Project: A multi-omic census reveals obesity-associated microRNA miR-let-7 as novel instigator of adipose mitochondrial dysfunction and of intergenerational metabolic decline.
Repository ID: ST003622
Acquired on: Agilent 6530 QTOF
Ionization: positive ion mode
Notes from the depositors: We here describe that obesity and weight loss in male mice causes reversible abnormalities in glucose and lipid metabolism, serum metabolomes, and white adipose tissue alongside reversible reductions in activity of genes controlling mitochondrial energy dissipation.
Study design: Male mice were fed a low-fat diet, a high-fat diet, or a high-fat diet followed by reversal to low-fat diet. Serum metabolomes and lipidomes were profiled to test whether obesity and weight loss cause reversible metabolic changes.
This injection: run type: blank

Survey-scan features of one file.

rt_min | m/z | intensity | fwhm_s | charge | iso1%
1.40 | 158.153 | 8.3e3 | 2 | - | -
1.41 | 114.066 | 5.6e3 | 181 | - | -
1.41 | 215.101 | 5.2e3 | 2 | 1 | 13
1.43 | 170.079 | 1.1e4 | 2 | - | -
1.43 | 148.096 | 8.2e3 | 2 | 1 | 12
1.44 | 129.052 | 7.2e3 | 2 | - | -
1.50 | 199.068 | 6.2e3 | 3 | - | -
1.50 | 130.049 | 6.3e3 | 3 | - | -
1.51 | 179.990 | 6.2e3 | 152 | - | -
1.55 | 125.986 | 8.2e3 | 214 | - | -
1.57 | 208.154 | 5.8e3 | 2 | - | -
1.70 | 97.969 | 4.8e3 | 160 | - | -
1.75 | 189.073 | 4.5e3 | 5 | 1 | 10
1.75 | 81.521 | 6.2e3 | 213 | - | -
1.87 | 61.008 | 4.7e3 | 126 | - | -
2.06 | 275.089 | 2.7e4 | 3 | 1 | 12
2.06 | 297.071 | 1.0e4 | 3 | 1 | 11
2.06 | 252.144 | 8.2e3 | 2 | 1 | 17
2.07 | 140.068 | 7.2e3 | 3 | - | -
2.07 | 329.008 | 3.7e3 | 3 | 1 | 14
2.10 | 243.095 | 3.9e3 | 3 | - | -
2.34 | 274.126 | 3.7e3 | 3 | - | -
2.47 | 294.016 | 1.4e4 | 3 | 1 | 8
2.49 | 268.175 | 1.1e4 | 3 | 1 | 15
2.51 | 187.057 | 1.9e4 | 3 | 1 | 7
2.51 | 258.095 | 8.0e3 | 3 | - | -
2.51 | 102.013 | 6.4e3 | 136 | - | -
2.52 | 165.075 | 1.4e4 | 3 | 1 | 10
2.52 | 182.102 | 1.2e4 | 3 | 1 | 14
2.52 | 119.071 | 4.7e3 | 3 | - | -
2.53 | 151.096 | 6.3e4 | 4 | 1 | 8
2.53 | 168.123 | 2.5e4 | 3 | 1 | 7
2.53 | 89.060 | 6.7e3 | 3 | - | -
2.54 | 173.078 | 1.2e5 | 4 | 1 | 7
2.54 | 189.052 | 8.9e3 | 4 | 1 | 7
2.59 | 141.958 | 2.7e4 | 174 | - | -
2.81 | 100.108 | 6.9e3 | 3 | 1 | 10
2.92 | 122.093 | 8.4e3 | 5 | - | -
2.93 | 182.985 | 1.4e4 | 179 | 1 | 11
3.17 | 176.128 | 1.5e4 | 4 | 1 | 10
3.41 | 233.099 | 5.3e3 | 6 | 1 | 14
3.44 | 922.010 | 9.4e4 | 238 | - | -
3.51 | 194.118 | 4.0e3 | 18 | - | -
3.53 | 122.054 | 1.9e4 | 189 | - | -
3.54 | 263.076 | 4.1e3 | 8 | - | -
3.56 | 319.115 | 8.9e4 | 2 | 1 | 12
3.56 | 341.097 | 3.2e4 | 2 | 1 | 11
3.56 | 311.071 | 1.2e4 | 2 | 1 | 16
3.56 | 363.079 | 7.0e3 | 2 | - | -
3.56 | 357.066 | 5.3e3 | 2 | - | -
3.56 | 373.034 | 3.9e3 | 2 | 1 | 20
3.56 | 136.050 | 4.5e3 | 2 | - | -
3.57 | 140.068 | 7.7e3 | 4 | - | -
3.59 | 333.095 | 6.8e3 | 2 | 1 | 10
3.60 | 296.170 | 9.3e3 | 2 | 1 | 16
3.60 | 318.150 | 5.8e3 | 2 | - | -
3.60 | 308.033 | 9.4e4 | 2 | 1 | 6
3.60 | 330.015 | 1.8e4 | 2 | - | -
3.60 | 198.073 | 9.0e3 | 4 | 1 | 12
3.65 | 231.084 | 3.2e4 | 2 | 1 | 9
3.65 | 178.122 | 7.6e3 | 11 | - | -
3.65 | 312.201 | 1.1e4 | 2 | 1 | 18
3.65 | 191.091 | 5.0e3 | 2 | - | -
3.66 | 318.152 | 4.5e3 | 2 | - | -
3.68 | 158.962 | 4.9e3 | 43 | - | -
3.68 | 272.110 | 4.1e3 | 3 | - | -
3.73 | 302.121 | 3.6e4 | 2 | 1 | 11
3.73 | 280.139 | 5.2e3 | 2 | - | -
3.75 | 217.105 | 4.5e5 | 2 | 1 | 9
3.75 | 195.123 | 3.2e5 | 2 | 1 | 8
3.75 | 212.149 | 3.5e4 | 2 | 1 | 12
3.75 | 233.079 | 1.6e4 | 3 | 1 | 11
3.75 | 133.086 | 5.5e3 | 2 | - | -
3.77 | 209.102 | 9.6e4 | 2 | 1 | 8
3.77 | 226.129 | 2.2e4 | 2 | 1 | 10
3.77 | 191.092 | 4.1e3 | 2 | - | -
3.78 | 231.084 | 1.3e5 | 2 | 1 | 9
3.78 | 483.141 | 8.1e3 | 2 | - | -
3.78 | 247.057 | 5.2e3 | 2 | - | -
3.78 | 461.159 | 4.4e3 | 1 | - | -
3.78 | 163.096 | 3.9e3 | 2 | 1 | 19
3.78 | 253.066 | 2.1e4 | 2 | - | -
3.79 | 363.142 | 9.8e4 | 2 | 1 | 13
3.79 | 385.123 | 3.0e4 | 2 | - | -
3.79 | 401.092 | 5.5e3 | 2 | - | -
3.79 | 451.133 | 5.1e3 | 2 | - | -
3.80 | 140.068 | 4.9e3 | 4 | - | -
3.81 | 340.196 | 6.0e3 | 2 | 1 | 17
3.81 | 356.227 | 5.1e3 | 2 | - | -
3.81 | 362.179 | 4.7e3 | 2 | - | -
3.82 | 377.122 | 6.3e3 | 2 | - | -
3.82 | 277.125 | 6.1e3 | 3 | - | -
3.82 | 355.097 | 4.2e3 | 2 | - | -
3.83 | 254.103 | 6.5e3 | 2 | - | -
3.87 | 106.086 | 3.6e3 | 7 | - | -
3.88 | 100.076 | 1.3e5 | 11 | - | -
3.88 | 201.073 | 4.4e3 | 2 | - | -
3.89 | 157.083 | 3.7e3 | 2 | - | -
3.89 | 89.507 | 1.3e4 | 205 | - | -
3.90 | 101.079 | 8.2e3 | 11 | - | -
3.90 | 199.143 | 3.9e3 | 10 | - | -
3.91 | 407.168 | 1.1e5 | 2 | 1 | 15
3.91 | 429.149 | 3.8e4 | 2 | 1 | 15
3.91 | 140.068 | 6.1e3 | 3 | - | -
3.92 | 451.133 | 5.6e3 | 1 | - | -
3.92 | 445.121 | 4.2e3 | 2 | - | -
3.92 | 316.137 | 4.3e3 | 3 | - | -
3.93 | 346.147 | 2.6e4 | 2 | 1 | 16
3.93 | 275.110 | 2.4e4 | 2 | 1 | 15
3.93 | 324.165 | 7.5e3 | 2 | - | -
3.93 | 270.155 | 4.7e3 | 1 | - | -
3.93 | 235.118 | 4.2e3 | 2 | - | -
3.93 | 384.222 | 3.9e3 | 2 | - | -
3.95 | 421.147 | 5.4e3 | 2 | 1 | 19
3.96 | 372.186 | 4.6e3 | 2 | 1 | 18
3.97 | 261.132 | 4.7e5 | 2 | 1 | 11
3.97 | 239.149 | 4.3e5 | 2 | 1 | 11
3.97 | 256.176 | 2.2e5 | 2 | 1 | 11
3.97 | 277.105 | 2.9e4 | 2 | 1 | 13
3.97 | 133.086 | 4.9e3 | 2 | - | -
3.99 | 275.111 | 2.2e5 | 2 | 1 | 11
3.99 | 253.128 | 9.7e4 | 2 | 1 | 12
3.99 | 270.155 | 9.2e4 | 2 | 1 | 12
3.99 | 291.083 | 1.3e4 | 2 | - | -
4.00 | 297.092 | 2.8e4 | 2 | 1 | 12
4.01 | 495.157 | 4.5e3 | 2 | 1 | 23
4.02 | 451.194 | 1.1e5 | 2 | 1 | 18
4.02 | 473.175 | 4.3e4 | 2 | 1 | 17
4.02 | 495.159 | 5.3e3 | 2 | 1 | 20
4.02 | 489.147 | 4.7e3 | 2 | - | -
4.05 | 465.174 | 4.4e3 | 2 | - | -
4.07 | 390.174 | 9.6e3 | 2 | 1 | 22
4.07 | 368.192 | 6.8e3 | 2 | - | -
4.07 | 385.217 | 3.9e3 | 2 | - | -
4.07 | 416.212 | 1.1e4 | 2 | 1 | 19
4.07 | 421.168 | 1.1e4 | 2 | 1 | 18
4.07 | 341.043 | 5.5e3 | 2 | - | -
4.07 | 443.150 | 4.9e3 | 2 | - | -
4.09 | 517.201 | 3.0e4 | 2 | 1 | 23
4.09 | 533.173 | 3.8e3 | 2 | 1 | 18
4.10 | 495.220 | 7.3e4 | 2 | 1 | 21
4.10 | 512.246 | 6.7e3 | 2 | - | -
4.10 | 300.202 | 3.7e5 | 2 | 1 | 13
4.10 | 305.157 | 2.5e5 | 2 | 1 | 13
4.10 | 283.175 | 1.7e5 | 2 | 1 | 12
4.10 | 321.132 | 2.0e4 | 2 | 1 | 12
4.12 | 218.079 | 8.0e3 | 2 | 1 | 12
4.12 | 196.097 | 7.3e3 | 2 | 1 | 15
4.14 | 341.118 | 1.4e4 | 2 | 1 | 13
4.14 | 314.181 | 1.8e5 | 2 | 1 | 14
4.14 | 319.136 | 1.6e5 | 2 | 1 | 13
4.14 | 297.155 | 5.1e4 | 2 | 1 | 16
4.14 | 335.109 | 1.6e4 | 2 | 1 | 16
4.15 | 245.101 | 4.2e3 | 2 | - | -
4.16 | 210.113 | 9.5e4 | 2 | 1 | 13
4.16 | 460.238 | 1.5e4 | 2 | 1 | 22
4.16 | 465.193 | 1.1e4 | 2 | 1 | 20
4.17 | 209.139 | 5.8e3 | 2 | - | -
4.17 | 434.199 | 5.1e3 | 2 | - | -
4.17 | 231.120 | 5.0e3 | 2 | - | -
4.17 | 412.216 | 4.3e3 | 2 | - | -
4.18 | 539.246 | 6.6e4 | 2 | 1 | 23
4.18 | 561.227 | 4.4e4 | 2 | 1 | 24
4.18 | 556.272 | 3.2e4 | 2 | 1 | 23
4.18 | 583.210 | 3.8e3 | 2 | 1 | 23
4.18 | 577.200 | 4.6e3 | 2 | - | -
4.20 | 232.094 | 2.6e4 | 2 | 1 | 13
4.21 | 344.228 | 3.1e5 | 2 | 1 | 16
4.21 | 349.184 | 8.3e4 | 2 | 1 | 17
4.21 | 327.202 | 4.9e4 | 2 | 1 | 16
4.21 | 365.158 | 1.3e4 | 2 | 1 | 19
4.24 | 605.254 | 3.2e4 | 2 | 1 | 25
4.24 | 504.264 | 1.3e4 | 2 | 1 | 22
4.24 | 509.219 | 8.8e3 | 2 | 1 | 22
4.24 | 600.298 | 3.7e4 | 2 | 1 | 26
4.24 | 583.272 | 3.7e4 | 2 | 1 | 28
4.25 | 341.181 | 1.8e4 | 2 | 1 | 20
4.25 | 131.162 | 3.7e3 | 7 | - | -
4.25 | 358.207 | 1.4e5 | 2 | 1 | 17
4.25 | 363.162 | 6.2e4 | 2 | 1 | 16
4.25 | 385.144 | 1.6e4 | 2 | 1 | 17
4.25 | 379.136 | 8.6e3 | 2 | 1 | 21
4.26 | 114.079 | 3.8e3 | 3 | - | -
4.26 | 130.159 | 3.2e4 | 7 | - | -
4.29 | 325.144 | 6.0e3 | 2 | - | -
4.30 | 388.254 | 1.6e5 | 2 | 1 | 18
4.30 | 393.209 | 3.5e4 | 2 | 1 | 18
4.30 | 627.298 | 2.6e4 | 2 | 1 | 24
4.30 | 644.325 | 2.5e4 | 2 | 1 | 28
4.30 | 649.279 | 1.9e4 | 2 | 1 | 28
4.30 | 371.227 | 1.4e4 | 2 | - | -
4.30 | 409.183 | 5.7e3 | 2 | 1 | 14
4.30 | 548.291 | 1.0e4 | 2 | 1 | 26
4.30 | 553.246 | 5.8e3 | 2 | 1 | 33
4.31 | 219.042 | 6.0e3 | 2 | - | -
4.32 | 270.191 | 1.3e4 | 2 | - | -
4.32 | 275.146 | 8.3e3 | 2 | - | -
4.32 | 253.164 | 7.6e3 | 2 | - | -
4.33 | 284.171 | 5.3e3 | 2 | - | -
4.34 | 402.233 | 8.9e4 | 2 | 1 | 16
4.34 | 260.089 | 3.3e4 | 2 | - | -
4.34 | 407.188 | 3.2e4 | 2 | 1 | 18
4.34 | 429.171 | 1.1e4 | 2 | 1 | 18
4.34 | 497.190 | 9.6e3 | 2 | 1 | 32
4.34 | 276.064 | 6.9e3 | 3 | - | -
4.34 | 385.206 | 6.7e3 | 2 | 1 | 26
4.34 | 423.162 | 5.4e3 | 2 | 1 | 16
4.34 | 114.066 | 3.9e3 | 3 | - | -
4.34 | 220.097 | 2.8e4 | 2 | 1 | 16
4.35 | 688.350 | 1.5e4 | 2 | 1 | 31
4.35 | 347.157 | 1.3e4 | 2 | 2 | 35
4.35 | 671.324 | 1.0e4 | 2 | 1 | 35
4.35 | 336.167 | 1.0e4 | 2 | 2 | 33
4.35 | 693.305 | 8.9e3 | 2 | 1 | 26
4.35 | 344.679 | 8.1e3 | 2 | - | -
4.36 | 166.086 | 1.8e4 | 2 | 1 | 9
4.36 | 592.317 | 6.3e3 | 2 | 1 | 29
4.37 | 432.280 | 7.3e4 | 2 | 1 | 20
4.37 | 437.235 | 1.4e4 | 2 | 1 | 23
4.37 | 415.253 | 5.5e3 | 2 | - | -
4.39 | 122.059 | 5.7e4 | 2 | 1 | 7
4.40 | 366.693 | 1.6e4 | 2 | 2 | 29
4.40 | 369.171 | 1.2e4 | 2 | 2 | 38
4.40 | 358.181 | 9.4e3 | 2 | 2 | 36
4.40 | 732.377 | 6.0e3 | 2 | 1 | 40
4.41 | 446.259 | 4.0e4 | 2 | 1 | 22
4.41 | 451.214 | 1.6e4 | 2 | 1 | 21
4.41 | 275.101 | 1.4e4 | 2 | - | -
4.42 | 149.023 | 9.1e3 | 2 | - | -
4.42 | 314.217 | 1.0e4 | 2 | 1 | 16
4.43 | 476.306 | 3.9e4 | 2 | 1 | 21
4.43 | 481.261 | 6.9e3 | 2 | 1 | 22
4.44 | 388.706 | 1.6e4 | 2 | 2 | 43
4.44 | 391.184 | 1.1e4 | 2 | 2 | 27
4.44 | 380.192 | 4.7e3 | 2 | 2 | 42
4.45 | 215.126 | 4.8e4 | 4 | 1 | 14
4.45 | 193.144 | 1.6e4 | 4 | - | -
4.48 | 490.285 | 1.9e4 | 2 | 1 | 24
4.48 | 410.718 | 1.4e4 | 2 | 2 | 38
4.48 | 413.197 | 7.1e3 | 2 | 2 | 46
4.48 | 495.240 | 5.4e3 | 3 | 1 | 26
4.49 | 520.332 | 2.2e4 | 2 | 1 | 22
4.49 | 525.291 | 3.7e3 | 2 | 1 | 39
4.51 | 358.242 | 4.4e3 | 2 | - | -
4.52 | 432.733 | 9.6e3 | 2 | 2 | 43
4.52 | 435.210 | 4.5e3 | 2 | 2 | 38
4.53 | 534.312 | 9.0e3 | 2 | 1 | 27
4.55 | 564.358 | 1.3e4 | 2 | 1 | 36
4.55 | 454.745 | 5.9e3 | 2 | 2 | 42
4.56 | 226.104 | 6.0e3 | 2 | - | -
4.57 | 140.068 | 4.1e3 | 6 | - | -
4.57 | 210.111 | 5.4e3 | 2 | - | -
4.57 | 271.116 | 5.1e3 | 2 | - | -
4.58 | 118.086 | 5.9e3 | 16 | 1 | 8
4.58 | 346.188 | 4.1e3 | 2 | - | -
4.58 | 578.337 | 4.5e3 | 2 | - | -
4.58 | 346.184 | 4.0e3 | 3 | - | -
4.58 | 77.039 | 3.7e3 | 2 | - | -
4.58 | 305.037 | 3.6e3 | 3 | - | -
4.59 | 263.069 | 2.5e5 | 2 | 1 | 11
4.59 | 525.129 | 5.3e4 | 2 | 1 | 20
4.59 | 285.050 | 4.1e4 | 2 | 1 | 13
4.59 | 547.110 | 2.3e4 | 1 | 1 | 23
4.59 | 316.987 | 9.1e3 | 2 | 1 | 15
4.59 | 608.385 | 8.7e3 | 2 | 1 | 38
4.59 | 301.019 | 8.0e3 | 2 | 1 | 17
4.59 | 579.047 | 7.7e3 | 2 | 1 | 29
4.59 | 165.091 | 7.0e3 | 2 | 1 | 13
4.59 | 383.111 | 6.1e3 | 2 | - | -
4.59 | 563.078 | 4.9e3 | 2 | 1 | 28
4.59 | 116.071 | 5.9e3 | 3 | - | -
4.59 | 204.124 | 4.7e3 | 3 | - | -
4.59 | 179.511 | 4.2e3 | 3 | - | -
4.59 | 358.010 | 3.8e3 | 3 | - | -
4.63 | 652.410 | 7.2e3 | 2 | 1 | 31
4.63 | 114.067 | 5.1e3 | 33 | - | -
4.66 | 81.071 | 3.7e3 | 3 | - | -
4.66 | 137.132 | 7.8e3 | 4 | - | -
4.68 | 169.086 | 5.4e3 | 2 | - | -
4.69 | 229.041 | 9.5e3 | 8 | 1 | 13
4.71 | 288.196 | 4.5e3 | 2 | - | -
4.73 | 127.112 | 3.8e3 | 4 | 1 | 15
4.74 | 140.068 | 4.5e3 | 5 | - | -
4.77 | 173.025 | 7.8e3 | 3 | - | -
4.77 | 349.063 | 6.7e3 | 3 | 1 | 13
4.77 | 307.095 | 9.6e5 | 3 | 1 | 13
4.77 | 613.182 | 4.6e5 | 2 | 1 | 26
4.77 | 329.076 | 2.3e5 | 3 | 1 | 13
4.77 | 657.144 | 5.4e4 | 3 | 1 | 28
4.77 | 973.187 | 2.6e4 | 2 | 1 | 43
4.77 | 673.119 | 7.3e3 | 3 | 1 | 29
4.77 | 209.117 | 4.6e3 | 3 | - | -
4.77 | 689.082 | 4.2e3 | 3 | 1 | 27
4.77 | 941.235 | 4.1e3 | 2 | 1 | 51
4.77 | 377.058 | 3.8e3 | 3 | - | -
4.78 | 635.163 | 2.4e5 | 2 | 1 | 26
4.78 | 651.131 | 2.9e4 | 2 | 1 | 29
4.78 | 667.099 | 2.6e4 | 3 | 1 | 32
4.78 | 345.047 | 2.3e4 | 3 | 1 | 17
4.78 | 361.013 | 1.8e4 | 3 | 1 | 18
4.78 | 995.167 | 1.1e4 | 2 | 1 | 48
4.78 | 77.039 | 7.6e3 | 2 | 1 | 10
4.78 | 957.212 | 6.7e3 | 2 | 1 | 45
4.78 | 165.090 | 5.8e3 | 3 | 1 | 19
4.78 | 985.210 | 4.8e3 | 3 | 1 | 42
4.78 | 427.136 | 4.5e3 | 3 | 1 | 26
4.78 | 181.011 | 1.2e4 | 4 | 2 | 17
4.78 | 417.128 | 1.1e4 | 2 | 1 | 19
4.78 | 395.146 | 8.2e3 | 2 | - | -
4.79 | 304.191 | 3.9e4 | 2 | 1 | 21
4.79 | 505.179 | 6.7e3 | 2 | 1 | 19
4.80 | 296.149 | 8.3e3 | 4 | 1 | 15
4.80 | 483.199 | 4.3e3 | 2 | 1 | 23
4.83 | 483.137 | 2.2e4 | 2 | 1 | 20
4.83 | 439.172 | 5.9e3 | 2 | 1 | 22
4.83 | 571.188 | 3.8e3 | 2 | 1 | 21
4.85 | 141.958 | 9.5e3 | 6 | 1 | 8
4.85 | 285.131 | 6.1e3 | 2 | - | -
4.85 | 140.068 | 4.4e3 | 4 | - | -
4.85 | 245.138 | 3.8e3 | 2 | - | -
4.87 | 395.145 | 9.2e3 | 3 | 1 | 22
4.87 | 125.986 | 4.8e3 | 5 | 1 | 8
4.87 | 527.162 | 2.9e4 | 1 | 1 | 21
4.87 | 354.155 | 7.2e3 | 2 | 1 | 26
4.87 | 116.071 | 6.2e3 | 2 | - | -
4.88 | 483.193 | 9.8e3 | 2 | - | -
4.88 | 505.182 | 9.3e3 | 2 | 1 | 27
4.88 | 417.128 | 5.1e3 | 3 | 1 | 18
4.89 | 461.155 | 1.7e4 | 2 | 1 | 21
4.89 | 439.173 | 1.3e4 | 2 | 1 | 22
4.89 | 203.024 | 1.4e4 | 4 | 2 | 17
4.89 | 421.083 | 3.9e3 | 5 | - | -
4.90 | 389.074 | 3.9e4 | 3 | 1 | 16
4.90 | 739.183 | 2.5e4 | 3 | 1 | 33
4.90 | 304.191 | 1.5e4 | 2 | 1 | 22
4.90 | 125.000 | 8.2e3 | 3 | - | -
4.90 | 777.136 | 4.7e3 | 3 | 1 | 39
4.90 | 351.121 | 2.0e6 | 3 | 1 | 16
4.90 | 701.234 | 7.1e5 | 2 | 1 | 31
4.90 | 373.103 | 5.4e5 | 3 | 1 | 15
4.90 | 723.215 | 1.4e5 | 2 | 1 | 30
4.90 | 755.153 | 4.0e4 | 3 | 1 | 35
4.90 | 165.091 | 9.1e3 | 3 | 1 | 11
4.90 | 77.039 | 7.4e3 | 3 | 1 | 11
4.91 | 405.040 | 2.3e4 | 4 | 1 | 18
4.91 | 527.223 | 6.5e3 | 2 | 1 | 27
4.91 | 745.197 | 7.1e4 | 3 | 1 | 31
4.91 | 549.206 | 1.7e4 | 2 | 1 | 25
4.91 | 761.170 | 9.1e3 | 3 | 1 | 38
4.91 | 195.038 | 8.9e3 | 4 | 2 | 18
4.91 | 393.089 | 6.4e3 | 4 | 1 | 15
4.92 | 137.132 | 4.1e4 | 3 | 1 | 12
4.92 | 395.088 | 7.2e3 | 3 | - | -
4.93 | 81.071 | 1.3e4 | 3 | 1 | 8
4.93 | 505.181 | 1.7e4 | 2 | 1 | 24
4.94 | 483.198 | 1.8e4 | 1 | 1 | 26
4.94 | 218.211 | 5.8e3 | 2 | - | -
4.94 | 588.276 | 7.7e3 | 2 | 1 | 27
4.94 | 593.232 | 6.2e3 | 2 | 1 | 28
4.95 | 615.214 | 5.4e3 | 1 | - | -
4.95 | 182.985 | 5.2e3 | 4 | - | -
4.95 | 461.154 | 1.7e4 | 2 | 1 | 23
4.95 | 439.172 | 1.7e4 | 1 | 1 | 21
4.95 | 456.199 | 4.1e3 | 2 | 1 | 21
4.95 | 499.111 | 3.8e3 | 2 | 1 | 21
4.96 | 141.958 | 8.4e3 | 4 | - | -
4.96 | 571.190 | 4.0e4 | 1 | 1 | 25
4.96 | 587.164 | 5.2e3 | 2 | 1 | 22
4.96 | 125.986 | 3.7e3 | 4 | - | -
4.97 | 632.303 | 5.7e3 | 2 | 1 | 37
4.98 | 505.180 | 2.0e4 | 2 | 1 | 25
4.98 | 365.133 | 4.3e3 | 1 | - | -
4.99 | 417.129 | 7.3e5 | 3 | 1 | 18
4.99 | 811.267 | 7.2e4 | 2 | 1 | 35
4.99 | 433.100 | 5.9e4 | 3 | 1 | 18
4.99 | 449.066 | 2.9e4 | 4 | 1 | 21
4.99 | 77.039 | 6.2e3 | 3 | 1 | 11
4.99 | 407.128 | 3.6e3 | 3 | 2 | 43
5.00 | 395.147 | 3.0e6 | 3 | 1 | 18
5.00 | 789.286 | 2.9e5 | 2 | 1 | 35
5.00 | 843.204 | 3.7e4 | 3 | 1 | 36
5.00 | 827.234 | 2.2e4 | 3 | 1 | 37
5.00 | 125.000 | 1.0e4 | 3 | - | -
5.00 | 217.051 | 8.3e3 | 4 | 2 | 20
5.00 | 165.091 | 5.9e3 | 3 | - | -
5.00 | 169.026 | 4.1e3 | 4 | - | -
5.00 | 437.114 | 5.7e3 | 4 | 1 | 20
5.00 | 209.117 | 4.0e3 | 3 | - | -
5.01 | 225.037 | 1.2e4 | 4 | 2 | 22
5.01 | 833.249 | 9.4e4 | 3 | 1 | 34
5.01 | 549.207 | 2.4e4 | 4 | 1 | 24
5.01 | 849.223 | 1.1e4 | 4 | 1 | 41
5.01 | 439.115 | 1.0e4 | 2 | - | -
5.02 | 638.261 | 3.8e3 | 2 | - | -
5.03 | 505.181 | 1.7e4 | 2 | 1 | 23
5.03 | 500.225 | 1.2e4 | 2 | 1 | 28
5.03 | 527.224 | 9.7e3 | 4 | - | -
5.03 | 659.246 | 5.1e3 | 2 | - | -
5.04 | 593.233 | 1.4e4 | 8 | - | -
5.04 | 544.250 | 1.4e4 | 2 | 1 | 28
